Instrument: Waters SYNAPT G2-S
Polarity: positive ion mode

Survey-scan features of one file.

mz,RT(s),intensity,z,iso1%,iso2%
193.142,756,2.6e2,-,-,-
126.953,756,2.5e2,-,-,-
112.088,756,2.5e2,-,-,-
373.190,756,2.5e2,-,-,-
549.429,756,2.4e2,-,-,-
397.302,757,4.4e2,-,-,-
199.144,757,3.7e2,-,-,-
322.180,757,3.1e2,-,-,-
121.058,757,3.0e2,-,-,-
425.334,757,2.4e2,-,-,-
552.525,757,1.7e2,-,-,-
509.469,758,3.0e2,-,-,-
363.255,758,3.0e2,-,-,-
107.079,758,2.4e2,-,-,-
109.095,758,2.3e2,-,-,-
193.156,758,2.0e2,-,-,-
229.138,759,3.6e2,-,-,-
221.151,759,3.5e2,-,-,-
293.212,759,3.2e2,-,-,-
399.277,759,2.5e2,-,-,-
350.258,759,1.8e2,-,-,-
327.081,760,4.2e2,-,-,-
273.167,760,4.0e2,-,-,-
166.104,760,2.6e2,-,-,-
179.101,760,1.7e2,-,-,-
719.545,762,4.3e2,-,-,-
729.519,762,4.2e2,-,-,-
703.527,762,3.6e2,-,-,-
503.387,762,2.4e2,-,-,-
100.503,763,3.7e2,-,-,-
105.027,763,3.6e2,-,-,-
701.437,763,2.5e2,-,-,-
237.183,763,2.4e2,-,-,-
247.168,763,2.3e2,-,-,-
205.117,763,2.1e2,-,-,-
185.077,763,1.6e2,-,-,-
312.328,765,4.1e2,-,-,-
746.560,765,3.0e2,-,-,-
709.583,765,2.4e2,-,-,-
577.220,767,3.8e2,-,-,-
214.105,767,3.7e2,-,-,-
159.061,767,3.5e2,-,-,-
245.225,767,3.0e2,-,-,-
734.568,767,2.7e2,-,-,-
284.236,767,2.2e2,-,-,-
111.048,767,2.0e2,-,-,-
283.079,769,4.2e2,-,-,-
69.986,769,3.1e2,-,-,-
84.073,769,2.3e2,-,-,-
591.370,769,2.1e2,-,-,-
326.381,769,2.0e2,-,-,-
479.285,771,4.1e2,-,-,-
164.095,771,3.9e2,-,-,-
117.953,771,3.8e2,-,-,-
396.217,771,3.1e2,-,-,-
295.203,771,2.7e2,-,-,-
225.109,771,2.5e2,-,-,-
760.611,771,2.5e2,-,-,-
425.332,771,2.4e2,-,-,-
123.070,771,2.3e2,-,-,-
162.072,771,1.8e2,-,-,-
174.073,773,3.5e2,-,-,-
931.803,776,3.5e2,-,-,-
689.554,776,3.4e2,-,-,-
195.157,776,3.4e2,-,-,-
281.100,776,3.2e2,-,-,-
126.060,776,3.0e2,-,-,-
243.883,776,2.6e2,-,-,-
127.973,776,2.5e2,-,-,-
332.335,776,2.4e2,-,-,-
149.088,776,2.3e2,-,-,-
684.604,776,2.1e2,-,-,-
142.979,776,1.9e2,-,-,-
72.930,778,4.3e2,-,-,-
215.101,778,4.3e2,-,-,-
818.394,778,4.2e2,-,-,-
537.502,778,3.7e2,-,-,-
167.981,778,3.5e2,-,-,-
747.575,778,3.4e2,-,-,-
137.087,778,3.3e2,-,-,-
194.116,778,3.1e2,-,-,-
455.347,778,2.8e2,-,-,-
246.861,778,2.7e2,-,-,-
155.088,778,2.5e2,-,-,-
402.365,778,2.2e2,-,-,-
729.524,778,2.2e2,-,-,-
72.074,780,3.7e2,-,-,-
150.061,780,3.6e2,-,-,-
242.245,780,2.6e2,-,-,-
241.117,780,2.6e2,-,-,-
234.169,780,2.4e2,-,-,-
305.247,782,3.4e2,-,-,-
101.957,782,2.3e2,-,-,-
350.259,784,4.2e2,-,-,-
584.491,784,4.2e2,-,-,-
215.122,784,3.9e2,-,-,-
123.049,784,3.4e2,-,-,-
282.279,784,3.3e2,-,-,-
208.116,784,3.2e2,-,-,-
561.250,784,2.9e2,-,-,-
367.264,784,2.5e2,-,-,-
435.207,784,2.3e2,-,-,-
133.080,786,4.4e2,-,-,-
720.555,786,4.3e2,-,-,-
537.507,786,4.2e2,-,-,-
232.154,786,4.0e2,-,-,-
841.332,786,4.0e2,-,-,-
241.882,786,3.4e2,-,-,-
731.551,786,2.9e2,-,-,-
273.182,786,2.6e2,-,-,-
195.141,786,2.4e2,-,-,-
745.625,786,2.4e2,-,-,-
717.588,786,2.3e2,-,-,-
162.082,786,2.3e2,-,-,-
399.331,786,2.1e2,-,-,-
149.103,786,1.9e2,-,-,-
223.166,786,1.9e2,-,-,-
419.323,789,4.0e2,-,-,-
577.390,789,3.7e2,-,-,-
458.285,789,3.6e2,-,-,-
600.464,789,3.5e2,-,-,-
260.161,789,2.9e2,-,-,-
701.432,789,2.9e2,-,-,-
570.472,789,2.7e2,-,-,-
239.088,789,2.7e2,-,-,-
197.990,789,2.5e2,-,-,-
127.080,789,2.4e2,-,-,-
247.128,789,2.3e2,-,-,-
285.241,789,2.2e2,-,-,-
174.144,791,4.1e2,-,-,-
191.088,791,3.3e2,-,-,-
143.975,791,3.3e2,-,-,-
156.108,791,3.0e2,-,-,-
194.099,791,3.0e2,-,-,-
146.066,791,2.7e2,-,-,-
89.500,791,2.5e2,-,-,-
96.049,791,2.4e2,-,-,-
207.120,791,2.1e2,-,-,-
229.140,793,4.2e2,-,-,-
700.584,793,3.9e2,-,-,-
591.238,793,3.7e2,-,-,-
413.297,793,3.2e2,-,-,-
147.073,793,3.1e2,-,-,-
159.061,793,2.6e2,-,-,-
490.226,793,2.3e2,-,-,-
174.098,793,2.2e2,-,-,-
273.165,795,4.2e2,-,-,-
526.449,795,3.5e2,-,-,-
455.344,795,2.0e2,-,-,-
664.545,797,3.4e2,-,-,-
96.074,797,2.8e2,-,-,-
665.542,801,4.0e2,-,-,-
138.060,801,3.9e2,-,-,-
178.130,801,3.5e2,-,-,-
365.209,801,3.5e2,-,-,-
234.169,801,2.9e2,-,-,-
931.794,803,4.4e2,-,-,-
221.148,803,4.3e2,-,-,-
160.081,803,3.9e2,-,-,-
425.334,805,4.1e2,-,-,-
281.100,805,3.2e2,-,-,-
141.005,805,2.9e2,-,-,-
312.328,805,2.6e2,-,-,-
172.128,805,2.2e2,-,-,-
174.145,805,2.1e2,-,-,-
885.714,807,4.2e2,-,-,-
338.346,807,3.9e2,-,-,-
572.433,807,3.8e2,-,-,-
82.058,807,3.6e2,-,-,-
335.126,807,3.5e2,-,-,-
166.105,807,3.5e2,-,-,-
136.069,807,2.9e2,-,-,-
747.598,807,2.4e2,-,-,-
762.608,807,2.4e2,-,-,-
151.057,807,2.2e2,-,-,-
139.118,809,4.4e2,-,-,-
247.164,809,3.9e2,-,-,-
665.560,809,3.8e2,-,-,-
177.073,809,3.1e2,-,-,-
569.499,809,2.8e2,-,-,-
80.042,809,2.7e2,-,-,-
610.205,809,2.5e2,-,-,-
101.958,809,2.3e2,-,-,-
176.103,809,1.9e2,-,-,-
600.465,811,4.3e2,-,-,-
137.085,811,3.9e2,-,-,-
684.600,811,3.8e2,-,-,-
195.157,811,3.8e2,-,-,-
535.268,811,3.1e2,-,-,-
262.178,811,2.7e2,-,-,-
313.277,811,2.6e2,-,-,-
99.049,811,2.3e2,-,-,-
222.132,814,3.0e2,-,-,-
537.183,814,2.8e2,-,-,-
205.106,814,2.8e2,-,-,-
127.080,814,2.5e2,-,-,-
206.100,816,4.2e2,-,-,-
227.101,816,4.0e2,-,-,-
139.081,816,3.2e2,-,-,-
703.523,816,2.8e2,-,-,-
